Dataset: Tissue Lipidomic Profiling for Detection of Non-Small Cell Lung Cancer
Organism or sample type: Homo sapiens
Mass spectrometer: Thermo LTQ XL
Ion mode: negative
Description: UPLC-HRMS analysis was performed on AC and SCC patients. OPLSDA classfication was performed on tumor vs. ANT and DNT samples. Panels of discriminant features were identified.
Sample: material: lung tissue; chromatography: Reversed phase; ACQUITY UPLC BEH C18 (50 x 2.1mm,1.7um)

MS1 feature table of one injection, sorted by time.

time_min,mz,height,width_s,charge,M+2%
15.78,190.8876,1.3e5,13,-,-
15.78,726.5008,1.2e5,10,2,-
15.78,188.8868,1.1e5,17,-,-
15.78,482.1268,1.1e5,17,-,-
15.78,379.1220,8.8e4,8,-,-
15.78,736.9894,8.8e4,9,2,-
15.78,479.0159,8.3e4,29,-,-
15.78,169.8332,8.2e4,9,-,-
15.78,337.2057,7.4e4,29,-,-
15.78,216.8480,7.2e4,21,-,-
15.78,829.5401,6.9e4,9,2,-
15.78,154.9975,6.8e4,15,-,-
15.78,164.9263,4.8e4,61,-,-
15.80,139.0058,3.8e5,45,-,-
15.80,212.8491,2.8e5,38,-,-
15.80,179.8594,1.6e5,35,-,-
15.80,181.0791,1.3e5,55,-,-
15.80,817.5398,1.0e5,8,2,-
15.80,215.8371,9.2e4,38,-,-
15.80,1065.5957,9.2e4,16,2,-
15.80,219.8781,4.8e4,10,-,-
15.82,1093.8659,9.6e4,9,1,-
15.82,117.0179,9.4e4,16,-,-
15.82,158.9775,9.0e4,139,-,-
15.82,181.1376,6.1e4,46,-,-
15.82,353.2005,5.7e4,17,-,-
15.82,136.8619,5.3e4,17,-,-
15.82,192.8895,5.2e4,14,-,-
15.82,118.0285,4.8e4,84,-,-
15.84,182.8607,1.8e5,42,-,-
15.84,181.0620,1.2e5,43,-,-
15.84,145.0505,1.0e5,27,-,-
15.84,131.0351,9.6e4,9,-,-
15.84,180.8549,8.9e4,38,-,-
15.84,194.8530,5.1e4,12,-,-
15.84,151.0390,4.9e4,62,-,-
15.84,885.0549,4.9e4,9,-,-
15.86,177.8591,3.0e5,41,-,-
15.86,210.8484,2.0e5,36,-,-
15.86,209.8493,1.7e5,29,-,-
15.86,182.8559,1.4e5,27,-,-
15.86,183.0039,6.1e4,17,-,-
15.86,184.8577,6.0e4,37,-,-
15.88,180.8587,3.9e5,43,-,-
15.88,176.8582,1.9e5,38,-,-
15.88,206.8502,1.5e5,45,-,-
15.88,153.0295,6.0e4,28,-,-
15.88,468.9758,5.6e4,12,-,-
15.90,1094.9196,6.9e4,8,-,-
15.92,211.8498,1.2e5,29,-,-
15.92,214.8458,1.0e5,31,-,-
15.92,131.0350,9.1e4,5,-,-
15.96,121.0030,4.8e4,14,-,-
15.98,174.8600,2.9e5,42,-,-
15.98,214.8509,1.2e5,29,-,-
15.98,175.0613,5.4e4,34,-,-
16.00,160.8409,1.5e5,45,-,-
16.00,150.8884,6.2e4,49,-,-
16.00,112.9882,6.1e4,6,-,-
16.01,137.0232,2.9e5,139,-,-
16.01,136.8904,1.9e5,36,-,-
16.01,167.8357,6.1e4,27,-,-
16.01,297.2435,5.4e4,132,-,-
16.01,213.8464,4.8e4,21,-,-
16.03,134.8934,4.6e5,34,-,-
16.03,195.9969,1.8e5,16,-,-
16.03,135.0188,1.2e5,67,-,-
16.03,369.1210,1.1e5,23,-,-
16.03,1123.9377,1.0e5,8,1,-
16.03,171.8333,9.6e4,19,-,-
16.03,814.5201,9.6e4,6,2,-
16.03,176.8251,9.0e4,74,-,-
16.03,186.0665,8.4e4,74,-,-
16.03,310.1316,8.0e4,38,-,-
16.03,144.9223,6.4e4,57,-,-
16.03,344.1169,6.0e4,36,-,-
16.03,367.9068,5.7e4,13,-,-
16.03,147.0298,5.4e4,47,-,-
16.03,185.0348,5.3e4,14,-,-
16.03,407.1127,5.0e4,15,-,-
16.05,501.9510,2.8e5,28,1,76
16.05,538.1139,1.7e5,14,-,-
16.05,134.8637,9.5e4,32,-,-
16.05,112.9801,9.0e4,58,-,-
16.05,505.9449,8.6e4,28,-,-
16.05,242.9432,7.9e4,31,-,-
16.05,289.0555,7.6e4,9,-,-
16.05,1097.9231,7.3e4,8,-,-
16.05,164.8351,7.0e4,28,-,-
16.05,707.1839,6.8e4,78,-,-
16.05,381.0984,6.7e4,19,-,-
16.05,159.0190,6.5e4,93,-,-
16.05,196.0620,6.4e4,84,-,-
16.05,166.0401,6.4e4,67,-,-
16.05,133.0130,6.4e4,8,-,-
16.05,404.0774,6.3e4,26,-,-
16.05,163.0139,6.3e4,36,-,-
16.05,185.9680,6.0e4,24,-,-
16.05,126.0184,5.9e4,35,-,-
16.05,306.9509,5.8e4,12,-,-
16.05,345.0617,5.7e4,24,-,-
16.05,191.0453,5.6e4,19,-,-
16.05,545.0712,5.5e4,13,-,-
16.05,213.0412,5.2e4,10,-,-
16.05,353.9547,5.2e4,16,-,-
16.05,265.0734,5.1e4,6,-,-
16.07,341.1263,4.4e5,12,1,-
16.07,429.9972,3.6e5,22,-,-
16.07,174.8281,3.2e5,49,-,-
16.07,162.8380,2.0e5,24,-,-
16.07,736.1375,1.9e5,46,1,-
16.07,211.8820,1.4e5,13,-,-
16.07,410.0997,1.3e5,8,-,-
16.07,471.1300,1.3e5,36,-,-
16.07,340.1299,1.1e5,13,-,-
16.07,431.9941,1.1e5,12,-,-
16.07,131.0352,1.0e5,10,-,-
16.07,442.1206,9.3e4,13,-,-
16.07,171.0303,8.8e4,60,-,-
16.07,429.1252,8.4e4,35,-,-
16.07,341.0875,8.1e4,142,-,-
16.07,440.0260,7.2e4,24,-,-
16.07,193.8148,6.7e4,25,-,-
16.07,228.7982,6.7e4,51,-,-
16.07,723.4793,6.5e4,8,-,-
16.07,174.0300,6.0e4,53,-,-
16.07,956.8661,6.0e4,19,-,-
16.07,405.0806,5.9e4,12,-,-
16.07,436.0319,5.9e4,28,-,-
16.07,1067.6087,5.8e4,6,-,-
16.07,219.8780,5.3e4,8,-,-
16.09,146.9648,3.8e5,13,-,-
16.09,163.0250,1.7e5,30,-,-
16.09,132.8666,1.5e5,56,-,-
16.09,266.0881,1.4e5,14,-,-
16.09,377.0608,1.1e5,55,-,-
16.09,145.0396,9.7e4,59,-,-
16.09,173.8304,8.6e4,12,-,-
16.09,102.9554,8.5e4,15,-,-
16.09,212.9872,7.2e4,14,-,-
16.09,149.9934,6.0e4,84,-,-
16.09,469.9687,5.8e4,29,-,-
16.09,591.0775,5.6e4,14,-,-
16.09,181.0040,5.5e4,36,-,-
16.09,352.7077,5.0e4,12,-,-
16.11,181.0623,1.4e5,22,-,-
16.11,145.0508,1.3e5,20,-,-
16.11,239.0282,1.2e5,112,-,-
16.11,290.0689,9.2e4,44,-,-
16.11,1108.8699,8.5e4,8,1,-
16.11,164.0455,6.9e4,115,-,-
16.11,475.2553,5.5e4,49,-,-
16.11,467.0549,5.2e4,7,-,-
16.11,193.0510,5.0e4,9,-,-
16.11,139.0028,4.9e4,21,-,-
16.11,285.9671,4.8e4,10,-,-
16.13,528.0851,6.8e4,24,-,-
16.13,503.0959,4.9e4,15,-,-
16.15,201.8013,9.2e4,35,-,-
16.15,112.9884,7.4e4,15,-,-
16.15,200.0458,6.1e4,68,-,-
16.15,381.2801,5.6e4,28,-,-
16.15,341.9135,5.3e4,37,-,-
16.17,131.0352,1.0e5,10,-,-
16.17,143.0351,9.2e4,44,-,-
16.17,381.0987,6.8e4,31,-,-
16.17,377.1109,6.3e4,29,-,-
16.17,300.9195,5.6e4,37,-,-
16.17,147.0299,5.5e4,10,-,-
16.17,219.0513,4.9e4,44,-,-
16.19,130.0497,5.7e4,48,-,-
16.19,185.0815,5.0e4,15,-,-
16.23,184.0618,6.1e4,46,-,-
16.23,309.9308,5.3e4,48,-,-
16.23,278.0394,5.2e4,46,-,-
16.25,305.9368,4.6e5,53,-,-
16.25,343.9106,5.9e4,31,-,-
16.25,188.0456,5.8e4,49,-,-
16.27,159.0554,7.3e4,60,-,-
16.30,271.2280,1.0e5,23,-,-
16.30,176.0456,8.5e4,39,-,-
16.30,112.9809,7.6e4,5,-,-
16.30,111.0186,6.0e4,36,-,-
16.30,289.0555,5.7e4,55,-,-
16.30,368.2678,5.5e4,35,-,-
16.32,423.3272,7.6e4,141,-,-
16.32,193.0346,6.0e4,14,-,-
16.32,104.0240,5.6e4,43,-,-
16.32,932.8667,4.9e4,14,-,-
16.32,125.0231,4.9e4,35,-,-
16.34,221.0463,5.1e4,26,-,-
16.34,405.0805,5.0e4,10,-,-
16.36,197.8514,7.5e4,66,-,-
16.38,1136.8997,7.5e4,9,1,-
16.40,115.0387,5.4e4,43,-,-
16.42,307.9338,2.8e5,62,-,-
16.42,145.0506,9.7e4,43,-,-
16.42,163.0504,9.6e4,100,-,-
16.46,112.9810,9.1e4,8,-,-
16.46,407.1688,6.5e4,59,-,-
